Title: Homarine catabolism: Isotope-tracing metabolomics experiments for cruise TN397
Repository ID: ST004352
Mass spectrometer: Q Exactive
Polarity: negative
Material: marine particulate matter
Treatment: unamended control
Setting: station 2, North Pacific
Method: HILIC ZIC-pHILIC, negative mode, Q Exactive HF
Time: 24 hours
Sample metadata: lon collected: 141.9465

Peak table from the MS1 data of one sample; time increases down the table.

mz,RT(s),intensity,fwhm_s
76.9868,54,3.5e5,5
87.0440,55,4.4e5,49
146.0544,55,7.7e4,15
183.0671,55,6.8e4,39
114.9348,55,6.4e4,4
119.0354,55,5.5e4,11
151.0393,55,4.8e4,10
147.0668,56,3.8e5,22
188.0574,56,6.2e4,29
146.0464,56,5.8e4,29
149.0541,56,5.5e4,24
222.9699,56,4.6e4,34
96.0192,56,4.6e4,7
186.0780,57,2.7e5,33
84.0192,57,1.5e5,12
94.0036,57,1.0e5,7
117.0196,57,6.4e4,7
110.0713,57,5.8e4,8
201.0890,57,5.3e4,10
61.0011,58,4.4e5,6
117.0911,58,9.5e4,65
228.0697,58,6.0e4,40
143.0355,58,4.5e4,10
336.3278,59,7.3e4,70
155.0356,59,6.5e4,18
100.0029,59,5.0e4,7
176.0573,59,4.6e4,11
115.0291,60,1.0e5,64
191.0934,60,7.4e4,17
211.0735,60,6.4e4,10
169.0513,60,6.4e4,13
83.0433,60,5.4e4,9
121.0590,60,5.1e4,17
137.0541,60,4.8e4,9
200.0574,60,4.8e4,12
91.0389,61,6.8e4,60
117.0448,61,6.2e4,36
187.0733,61,5.2e4,28
117.0196,63,7.6e4,5
196.0626,63,6.9e4,19
174.0667,63,6.4e4,21
105.9825,63,5.7e4,6
178.0617,63,5.6e4,12
249.1832,63,5.5e4,19
61.0360,64,1.2e5,26
248.7666,64,9.6e4,13
249.1777,64,6.2e4,6
211.9120,64,4.7e4,9
93.0003,66,5.0e4,9
212.2358,66,4.9e4,6
213.0737,67,8.6e4,7
114.9352,67,7.1e4,13
129.0297,67,5.2e4,5
61.2216,67,4.8e4,13
110.0237,68,4.6e4,7
119.0605,69,1.5e5,6
61.0270,69,1.0e5,24
146.0544,69,4.9e4,5
104.0243,70,1.6e5,5
143.0354,70,5.4e4,24
61.0011,71,4.2e5,5
124.0355,71,4.7e4,20
325.1847,71,4.7e4,8
393.0926,72,4.4e4,5
443.0898,72,6.8e4,5
298.9433,73,2.3e5,7
429.0737,73,7.0e4,8
80.0107,73,4.9e4,6
136.9475,73,4.7e4,13
351.0453,74,2.0e5,7
379.0769,74,8.2e4,7
61.0366,74,7.7e4,35
401.0280,74,6.9e4,10
329.0799,74,5.8e4,6
275.2021,74,5.8e4,6
365.0609,75,1.2e5,7
417.0229,75,6.4e4,6
273.1863,75,6.4e4,12
122.0350,76,5.3e5,12
107.0240,76,3.6e5,15
121.0397,76,2.8e5,14
162.0666,76,2.6e5,21
144.0559,76,2.4e5,15
116.0244,76,2.3e5,25
135.0555,76,1.8e5,9
198.0782,76,1.7e5,15
161.0826,76,1.7e5,30
213.0891,76,1.3e5,9
122.0714,76,1.3e5,6
112.0506,76,9.5e4,16
117.0196,76,9.0e4,6
210.0784,76,8.6e4,27
199.0735,76,8.5e4,16
211.0737,76,7.3e4,13
110.0237,76,7.3e4,27
119.0353,76,6.9e4,14
125.0711,76,6.7e4,7
176.0573,76,5.6e4,14
165.0405,76,4.6e4,9
315.0644,77,2.2e5,6
